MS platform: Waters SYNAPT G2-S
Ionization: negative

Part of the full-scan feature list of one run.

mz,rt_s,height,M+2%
912.554,637,1.1e3,-
969.548,637,9.1e2,-
571.213,637,7.9e2,-
872.493,637,5.6e2,-
541.269,639,3.9e3,-
474.318,639,3.2e3,-
474.340,639,2.0e3,-
441.220,639,2.0e3,-
474.221,639,1.5e3,-
474.180,639,1.2e3,-
1175.844,639,1.1e3,-
474.115,639,8.1e2,-
902.550,639,7.4e2,-
269.248,639,5.1e2,-
474.255,640,1.7e3,-
474.238,640,1.5e3,-
638.367,640,1.3e3,-
474.147,640,1.2e3,-
474.131,640,1.1e3,-
443.236,640,1.0e3,-
474.048,640,9.9e2,-
660.387,640,7.6e2,-
473.979,640,7.1e2,-
537.328,641,3.0e3,-
552.366,641,1.5e3,-
492.346,641,1.5e3,-
1156.922,641,8.4e2,-
816.449,641,6.3e2,-
722.427,641,5.2e2,-
861.471,641,5.1e2,-
898.556,641,5.1e2,-
283.110,642,2.5e3,-
474.244,642,1.1e3,-
702.398,642,8.4e2,-
833.605,642,7.6e2,-
579.349,642,5.3e2,-
875.470,643,1.6e3,-
888.440,643,1.1e3,-
848.548,643,1.0e3,-
880.501,643,8.3e2,-
806.588,643,6.7e2,-
929.495,643,6.0e2,-
662.403,643,5.3e2,-
879.559,643,5.3e2,-
678.398,643,5.3e2,-
275.202,644,2.1e3,-
908.552,644,5.7e2,-
608.391,644,5.1e2,-
462.325,644,4.7e2,-
887.463,644,4.7e2,-
842.554,644,4.6e2,-
846.535,645,1.2e3,-
917.537,645,1.0e3,-
811.531,645,9.5e2,-
894.489,645,7.5e2,-
899.496,646,9.6e2,-
821.422,646,7.5e2,-
879.493,646,7.3e2,-
894.544,646,6.5e2,-
908.532,646,6.0e2,-
824.443,646,5.4e2,-
907.479,646,4.5e2,-
917.426,647,3.8e3,-
869.551,647,1.1e3,-
509.331,647,6.6e2,-
899.558,647,5.7e2,-
876.587,647,4.0e2,-
807.516,648,1.8e3,-
844.455,648,1.1e3,-
874.544,648,7.6e2,-
939.410,648,5.7e2,-
676.347,648,5.6e2,-
957.442,648,4.5e2,-
702.513,648,4.3e2,-
898.494,650,1.8e3,-
880.511,650,1.0e3,-
889.469,650,8.5e2,-
810.558,650,8.5e2,-
666.398,650,8.5e2,-
879.562,650,7.2e2,-
826.487,650,6.6e2,-
904.515,650,6.5e2,-
900.565,650,6.3e2,-
892.494,650,6.3e2,-
898.546,650,6.3e2,-
845.504,650,6.0e2,-
642.364,651,2.1e3,-
816.538,651,1.1e3,-
784.518,651,9.5e2,-
808.545,651,8.8e2,-
606.376,651,8.8e2,-
830.494,651,8.2e2,-
853.486,651,7.9e2,-
604.361,651,7.6e2,-
868.458,651,7.5e2,-
664.380,651,5.4e2,-
896.490,652,1.1e3,-
870.429,652,7.2e2,-
879.593,652,6.7e2,-
760.555,652,6.3e2,-
800.456,652,5.9e2,-
790.470,652,5.8e2,-
888.450,653,2.5e3,-
789.468,653,1.1e3,-
807.496,653,1.1e3,-
879.504,653,9.0e2,-
857.606,653,7.7e2,-
903.549,653,6.9e2,-
760.404,653,6.0e2,-
648.350,653,5.7e2,-
861.447,653,5.6e2,-
916.521,653,5.4e2,-
858.677,653,4.8e2,-
913.577,654,3.3e3,-
880.501,654,8.3e2,-
452.322,654,7.5e2,-
251.202,655,4.0e3,-
892.470,655,1.9e3,-
919.435,655,1.4e3,-
799.543,655,9.0e2,-
284.268,655,8.6e2,-
787.524,655,8.5e2,-
846.519,655,8.2e2,-
849.493,655,8.2e2,-
845.590,655,6.8e2,-
872.570,655,6.7e2,-
918.536,655,6.4e2,-
815.573,655,5.3e2,-
874.464,656,2.1e3,-
789.501,656,2.0e3,-
853.576,656,1.9e3,-
901.529,656,1.4e3,-
809.515,656,1.3e3,-
878.504,656,1.3e3,-
860.490,656,7.4e2,-
832.538,656,6.4e2,-
889.483,656,5.7e2,-
900.585,656,5.6e2,-
674.403,656,5.5e2,-
899.558,657,9.6e2,-
897.548,657,8.8e2,-
875.523,657,7.2e2,-
871.440,657,6.9e2,-
476.277,657,6.6e2,-
850.466,658,2.5e3,-
874.493,658,1.7e3,-
877.488,658,1.6e3,-
878.551,658,1.2e3,-
786.503,658,7.0e2,-
467.314,659,2.7e3,-
822.436,659,2.7e3,-
474.361,659,1.7e3,-
848.540,659,1.6e3,-
681.402,659,1.1e3,-
381.338,659,1.0e3,-
701.520,659,9.0e2,-
421.272,659,6.9e2,-
895.538,659,5.4e2,-
866.551,659,5.4e2,-
700.418,659,5.2e2,-
468.305,659,5.1e2,-
790.593,659,4.5e2,-
770.568,661,3.7e3,-
794.505,661,2.2e3,-
822.521,661,1.9e3,-
889.450,661,1.6e3,-
847.539,661,1.6e3,-
810.520,661,1.6e3,-
805.495,661,1.1e3,-
833.604,661,8.7e2,-
724.499,661,7.3e2,-
900.489,661,6.6e2,-
461.273,661,6.5e2,-
951.537,661,6.1e2,-
845.435,661,5.5e2,-
852.572,662,3.7e3,-
873.544,662,1.6e3,-
603.277,662,1.6e3,-
829.499,662,8.6e2,-
757.512,662,7.1e2,-
815.582,662,6.3e2,-
728.524,662,5.4e2,-
914.501,662,5.0e2,-
773.583,662,4.8e2,-
479.351,662,4.6e2,-
861.460,662,4.4e2,-
855.593,663,3.9e3,-
873.534,663,1.3e3,-
868.473,663,1.1e3,-
878.555,663,1.1e3,-
879.489,663,8.0e2,-
785.524,663,7.6e2,-
915.586,663,5.4e2,-
934.535,663,5.3e2,-
837.539,664,2.8e3,-
582.341,664,2.6e3,-
864.567,664,1.9e3,-
779.566,664,1.9e3,-
771.572,664,1.8e3,-
897.558,664,1.8e3,-
